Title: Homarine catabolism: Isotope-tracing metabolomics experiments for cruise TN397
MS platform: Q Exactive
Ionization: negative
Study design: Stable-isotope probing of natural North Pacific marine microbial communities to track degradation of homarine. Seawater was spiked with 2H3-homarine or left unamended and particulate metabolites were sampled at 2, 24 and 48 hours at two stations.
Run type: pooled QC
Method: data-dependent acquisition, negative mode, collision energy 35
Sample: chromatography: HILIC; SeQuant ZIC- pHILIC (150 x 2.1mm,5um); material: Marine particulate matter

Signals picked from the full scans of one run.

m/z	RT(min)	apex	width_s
123.0553	8.62	1.0e5	21
61.0174	8.64	1.7e5	1
132.9533	8.64	9.5e4	41
82.0399	8.64	3.1e5	12
91.0290	8.65	4.0e5	9
118.0400	8.65	1.7e5	9
132.0557	8.65	4.7e5	9
121.0509	8.65	3.4e5	6
122.0349	8.65	1.4e5	9
135.0667	8.65	9.1e4	7
92.9269	8.66	2.8e5	9
244.0826	8.67	3.1e5	25
130.8882	8.69	3.3e5	11
110.0349	8.69	1.3e5	51
210.9313	8.71	2.6e5	41
155.9103	8.71	2.2e5	26
130.9563	8.71	1.9e5	32
92.9269	8.72	3.2e5	4
180.0521	8.72	2.4e5	11
66.0085	8.73	9.8e4	6
128.8911	8.73	3.5e5	11
61.0165	8.76	4.1e5	3
61.0169	8.77	5.2e5	1
61.0007	8.77	1.8e5	9
91.0290	8.81	3.3e5	8
72.9419	8.83	2.1e5	9
61.0168	8.83	2.5e5	3
61.1151	8.85	1.1e5	4
121.0509	8.88	1.7e5	2
154.0171	8.88	1.4e5	28
122.0349	8.88	1.2e5	6
76.9688	8.91	4.6e5	44
151.0253	8.91	3.6e5	38
61.0173	8.91	1.4e5	2
286.9121	8.91	9.6e4	28
122.0349	8.92	9.3e4	2
91.0290	8.93	3.4e5	4
82.0399	8.93	2.2e5	9
61.0174	8.94	1.7e5	3
94.9239	8.96	2.8e5	26
87.0440	8.97	1.5e5	24
130.9563	8.98	1.8e5	42
186.0182	8.99	1.4e5	11
61.1150	9.00	9.8e4	2
72.9419	9.01	3.5e5	7
61.0166	9.03	4.0e5	1
122.0349	9.03	1.1e5	2
175.0610	9.03	9.6e4	15
61.0174	9.04	2.0e5	2
248.0541	9.04	1.7e5	95
118.0400	9.04	1.3e5	8
91.0290	9.04	3.0e5	10
121.0509	9.04	2.5e5	3
110.9249	9.07	1.5e5	27
122.0349	9.07	1.0e5	2
61.0167	9.08	2.7e5	1
109.0396	9.10	3.9e5	30
121.0509	9.10	2.3e5	4
134.0350	9.10	1.5e5	25
66.0085	9.10	1.1e5	8
122.0349	9.10	1.1e5	2
82.0399	9.10	2.2e5	20
86.0235	9.10	1.0e5	30
196.0645	9.11	1.3e5	92
112.9981	9.11	9.1e4	13
61.0166	9.13	3.3e5	1
132.0557	9.18	3.3e5	7
91.0290	9.18	2.9e5	2
122.0348	9.18	1.0e5	2
61.0167	9.20	4.0e5	1
94.9239	9.21	3.0e5	44
246.0572	9.21	4.7e5	95
289.0698	9.22	9.7e4	10
122.0349	9.23	1.3e5	2
91.0290	9.23	2.7e5	10
110.9249	9.23	1.9e5	13
61.0166	9.24	3.0e5	1
61.0174	9.24	1.4e5	2
109.0396	9.27	3.3e5	24
122.0349	9.27	1.1e5	15
132.8668	9.31	1.8e5	13
87.0440	9.32	1.1e5	36
61.0172	9.32	2.4e5	2
61.0167	9.37	2.6e5	4
74.9390	9.40	1.9e5	18
61.0173	9.40	2.1e5	2
110.9249	9.41	2.1e5	7
91.0290	9.43	2.4e5	8
120.0556	9.43	1.4e5	22
130.0400	9.43	1.3e5	32
61.0166	9.45	1.5e5	1
80.9156	9.47	4.1e5	4
144.8688	9.50	9.9e4	27
110.9249	9.50	2.0e5	4
80.9156	9.51	3.7e5	1
61.0166	9.52	3.0e5	1
142.9719	9.52	1.9e5	13
91.0290	9.54	2.1e5	4
152.9950	9.54	1.7e5	12
132.0557	9.55	2.2e5	29
122.0349	9.55	9.2e4	9
80.9156	9.57	3.6e5	5
61.0166	9.57	3.6e5	2
91.0290	9.57	2.1e5	1
114.0550	9.57	9.5e4	8
61.0174	9.57	1.9e5	1
110.9249	9.59	2.3e5	9
132.8668	9.59	2.2e5	21
140.9749	9.60	2.2e5	11
91.0290	9.64	2.1e5	2
61.0174	9.64	1.3e5	1
61.0007	9.64	9.6e4	10
61.0167	9.66	2.3e5	3
109.0396	9.66	2.1e5	6
112.9981	9.66	1.1e5	32
61.0173	9.67	9.8e4	2
74.9390	9.68	2.7e5	16
91.0290	9.68	1.7e5	3
125.9453	9.70	1.2e5	17
61.0165	9.74	2.5e5	1
61.0174	9.75	1.6e5	1
91.0290	9.75	1.7e5	2
244.0826	9.78	4.2e5	11
78.9177	9.80	2.2e5	22
91.0290	9.80	2.0e5	3
91.0290	9.82	1.5e5	1
61.0165	9.85	1.6e5	3
130.9563	9.86	1.6e5	60
112.9981	9.86	1.0e5	32
109.0396	9.86	2.2e5	20
91.0290	9.86	2.0e5	10
61.0174	9.86	1.0e5	1
92.0242	9.87	2.4e5	34
108.9187	9.91	9.3e4	22
450.1401	9.92	9.7e4	13
124.0506	9.92	9.1e4	20
125.9453	9.93	1.5e5	14
61.0174	9.94	1.1e5	6
110.9249	9.96	2.6e5	17
123.9482	9.99	1.7e5	21
162.0956	9.99	2.4e5	11
91.0290	10.00	1.5e5	2
61.0167	10.01	2.0e5	3
257.9391	10.02	3.0e5	46
125.9453	10.03	1.7e5	5
108.9187	10.03	1.0e5	9
289.0698	10.06	2.2e5	11
125.9453	10.07	1.9e5	2
123.9482	10.07	1.9e5	8
91.0290	10.07	1.7e5	7
120.0556	10.07	1.2e5	47
80.9156	10.07	1.9e5	1
155.0107	10.08	9.1e4	10
80.9156	10.09	1.7e5	2
132.8668	10.11	2.0e5	5
108.9187	10.11	1.1e5	5
80.9156	10.12	1.6e5	10
132.0557	10.13	1.4e5	4
109.0396	10.13	1.7e5	5
167.0124	10.14	1.9e5	23
91.0290	10.15	1.5e5	5
106.9216	10.16	1.2e5	27
123.9482	10.16	2.3e5	6
78.9177	10.16	1.2e5	25
132.8668	10.18	1.7e5	24
125.9453	10.19	2.1e5	9
91.0290	10.23	1.7e5	1
109.0396	10.24	1.7e5	25
123.9482	10.26	2.1e5	4
61.0165	10.27	1.4e5	2
108.9187	10.27	1.2e5	8
123.9010	10.27	1.2e5	17
61.0173	10.28	1.6e5	1
108.9186	10.30	1.3e5	1
154.0171	10.31	5.7e5	16
114.9352	10.31	1.5e5	70
91.0290	10.31	1.6e5	6
125.9453	10.32	2.2e5	7
132.0557	10.34	1.7e5	18
91.0290	10.34	1.5e5	2
131.0354	10.34	1.0e5	24
125.9453	10.35	2.2e5	2
61.0167	10.36	1.8e5	2
123.9482	10.38	2.3e5	6
123.9010	10.38	1.3e5	13
61.0174	10.38	9.0e4	2
123.9482	10.41	2.4e5	1
92.0242	10.43	1.9e5	11
108.9187	10.43	1.6e5	7
91.0290	10.46	1.5e5	12
106.9216	10.47	1.4e5	19
167.0203	10.48	1.5e5	12
116.0029	10.48	9.7e4	67
61.0166	10.49	2.4e5	3
107.0356	10.49	1.5e5	1
61.0174	10.50	1.3e5	1
123.9010	10.51	1.3e5	12
112.9982	10.52	1.1e5	174
145.0689	10.55	1.5e5	9
160.0607	10.55	1.0e5	9
119.0895	10.56	9.5e4	8
328.4844	10.58	1.1e5	25
106.9216	10.59	1.7e5	9
330.4815	10.59	1.0e5	14
89.9685	10.60	6.0e5	51
109.0396	10.60	1.4e5	5
91.9655	10.60	1.1e5	43
125.9453	10.60	2.6e5	5
329.4830	10.60	1.3e5	17
193.9786	10.61	4.7e5	28
144.9690	10.61	3.1e5	38
464.9866	10.61	9.3e4	25
108.9187	10.61	1.6e5	11
462.9897	10.63	1.3e5	32
127.9424	10.63	9.1e4	38
109.0396	10.65	1.3e5	2
123.9482	10.65	2.9e5	15
146.8658	10.65	1.7e5	45
125.9453	10.66	2.5e5	6
301.9828	10.66	1.1e5	27
197.9727	10.66	3.1e5	31
174.0765	10.69	2.3e5	8
130.9563	10.69	1.5e5	4
144.8688	10.70	1.8e5	55
92.9269	10.72	4.5e5	126
94.9239	10.72	3.0e5	68
126.9025	10.73	1.3e5	6
114.9193	10.73	9.2e4	17
92.0242	10.74	1.8e5	12
61.0165	10.74	1.7e5	1
118.0499	10.75	1.6e5	9
110.9249	10.76	5.1e5	30
291.0668	10.76	2.6e5	12
184.0068	10.76	1.4e5	113
128.8996	10.76	9.7e4	10
132.8668	10.77	1.8e5	3
97.0182	10.78	9.8e4	2
96.9182	10.79	1.1e5	4
126.9025	10.79	1.5e5	6
122.0349	10.80	1.2e5	10
132.8668	10.81	2.4e5	8
97.9719	10.81	1.6e5	23
133.8860	10.81	9.4e4	6
134.8937	10.81	1.6e5	12
61.0170	10.82	5.0e5	3
134.8826	10.82	1.6e5	7
126.0021	10.82	1.4e5	11
217.0481	10.82	2.4e5	8
61.0009	10.82	1.3e5	3
219.9269	10.82	1.1e5	3
92.9588	10.83	2.5e5	9
217.9298	10.84	1.3e5	3
108.9364	10.84	1.0e5	8
155.9103	10.84	5.5e5	3
159.9047	10.84	1.0e5	4
76.9688	10.85	3.4e5	5
61.0165	10.85	3.0e5	1
134.8640	10.85	1.7e5	12
182.9295	10.85	1.3e5	2
245.0433	10.85	1.1e5	6
162.8383	10.85	9.3e4	5
160.8412	10.86	9.1e4	7
210.9313	10.86	2.6e5	13
253.0930	10.86	1.5e5	9
79.9561	10.86	9.1e4	11
61.0173	10.87	2.2e5	2
169.8332	10.87	1.8e5	7
167.8360	10.87	1.4e5	9
128.0315	10.89	4.6e5	1
99.0188	10.89	1.1e5	6
181.0711	10.90	9.9e4	7
80.9640	10.90	2.4e5	6
166.0536	10.91	4.9e5	45
61.0165	10.92	2.9e5	2
61.0172	10.93	2.9e5	2
111.0553	10.94	1.0e5	6
97.0396	10.94	9.6e4	17
66.0085	10.94	9.4e4	2
82.0399	10.94	2.7e5	22
105.0447	10.94	1.4e5	6
136.0506	10.94	1.3e5	7
91.0290	10.95	4.0e5	7
122.0349	10.95	1.0e5	2
99.0188	10.96	9.4e4	4
115.0754	10.98	1.8e5	25
132.9833	10.99	1.2e5	9
61.1151	11.00	1.2e5	1
61.0010	11.02	1.6e5	6
321.0496	11.03	9.5e4	11
91.0290	11.03	3.7e5	5
122.0348	11.03	9.5e4	3
154.0613	11.04	1.0e5	10
61.0174	11.04	2.5e5	2
99.0188	11.05	1.0e5	2
95.9750	11.06	1.6e5	15
123.9010	11.07	1.1e5	43
99.0187	11.08	9.9e4	2
61.0166	11.09	4.9e5	3
101.0233	11.10	1.2e5	15
76.9902	11.11	1.6e5	25
61.0173	11.12	3.4e5	2
122.0349	11.13	1.1e5	3
99.0188	11.13	9.4e4	3
61.0173	11.16	4.0e5	2
280.1040	11.17	1.4e5	9
61.0023	11.20	1.0e5	1
122.0348	11.20	1.0e5	1
121.0285	11.21	1.3e5	25
80.9640	11.21	2.8e5	22
101.0596	11.21	1.4e5	189
122.0348	11.22	1.2e5	1
85.0283	11.23	2.4e5	15
61.0174	11.24	1.7e5	1
122.0348	11.24	1.5e5	2
312.1303	11.24	1.6e5	9
289.0418	11.25	1.1e5	8
331.1149	11.26	1.4e5	8
99.0188	11.26	1.3e5	8
122.0349	11.28	1.2e5	1
61.0175	11.29	2.7e5	3
61.0167	11.30	4.9e5	3
82.0399	11.30	3.8e5	10
66.0085	11.30	1.7e5	2
138.0664	11.30	1.1e5	5
195.0505	11.31	1.4e5	9
87.0076	11.31	1.2e5	68
143.1069	11.31	9.8e4	43
178.0364	11.31	9.6e4	11
131.0354	11.32	1.8e5	11
173.0449	11.32	1.6e5	10
90.0086	11.32	1.2e5	11
131.0452	11.32	1.9e5	3
127.0503	11.33	1.1e5	10
76.9868	11.34	1.5e5	1
99.0188	11.34	1.5e5	4
91.0290	11.34	5.7e5	23
145.0512	11.34	2.6e5	14
121.0509	11.34	1.8e5	9
122.0349	11.34	1.6e5	4
163.0618	11.34	1.4e5	9
97.0396	11.34	1.2e5	21
159.0668	11.34	1.1e5	10
88.0392	11.35	3.0e5	9
82.0399	11.36	2.9e5	12
131.0453	11.36	2.0e5	5
99.0188	11.39	1.3e5	7
61.1151	11.41	1.4e5	1
115.0390	11.42	1.9e5	11
80.9640	11.42	2.8e5	8
61.0174	11.44	2.4e5	2
243.0987	11.50	1.1e5	10
132.9833	11.51	1.5e5	20
61.0010	11.52	1.8e5	2
61.0175	11.52	1.7e5	1
76.9902	11.53	1.9e5	45
61.1151	11.54	1.4e5	2
91.0290	11.54	4.6e5	3
61.0167	11.56	3.4e5	2
82.0399	11.57	2.9e5	2
104.0342	11.57	2.5e5	2
71.0126	11.57	2.9e5	11
171.0057	11.59	3.6e5	11
161.0448	11.59	1.0e5	14
61.0016	11.59	1.0e5	2
214.0483	11.60	6.1e5	7
318.0961	11.60	3.4e5	10
104.0342	11.60	3.1e5	5
197.0215	11.62	9.9e4	9
94.9306	11.62	9.3e4	2
61.0166	11.62	4.7e5	2
150.0664	11.63	1.2e5	14
147.0667	11.63	9.9e4	5
235.9534	11.63	1.4e5	17
188.0559	11.64	1.4e5	12
286.9122	11.65	1.4e5	9
173.9569	11.65	1.6e5	12
232.9245	11.65	1.4e5	9
174.9541	11.65	1.1e5	7
82.0399	11.66	3.7e5	8
210.9313	11.67	3.4e5	11
209.9338	11.67	9.2e4	10
61.0017	11.68	1.2e5	1
154.9465	11.68	4.8e5	12
346.0562	11.68	1.2e5	19
174.9541	11.68	1.1e5	3
77.9684	11.68	9.7e4	17
80.9640	11.69	2.7e5	18
134.9596	11.70	2.0e5	26
61.1151	11.71	1.6e5	4
61.0173	11.71	4.2e5	1
143.1069	11.72	9.8e4	122
90.9702	11.73	5.9e5	3
147.0290	11.73	1.2e5	13
122.0349	11.74	2.0e5	3
181.0136	11.74	1.2e5	14
94.9306	11.74	9.9e4	10
90.9702	11.75	5.7e5	2
61.0017	11.76	1.5e5	2
61.0166	11.76	5.5e5	2
257.9391	11.77	1.6e5	2
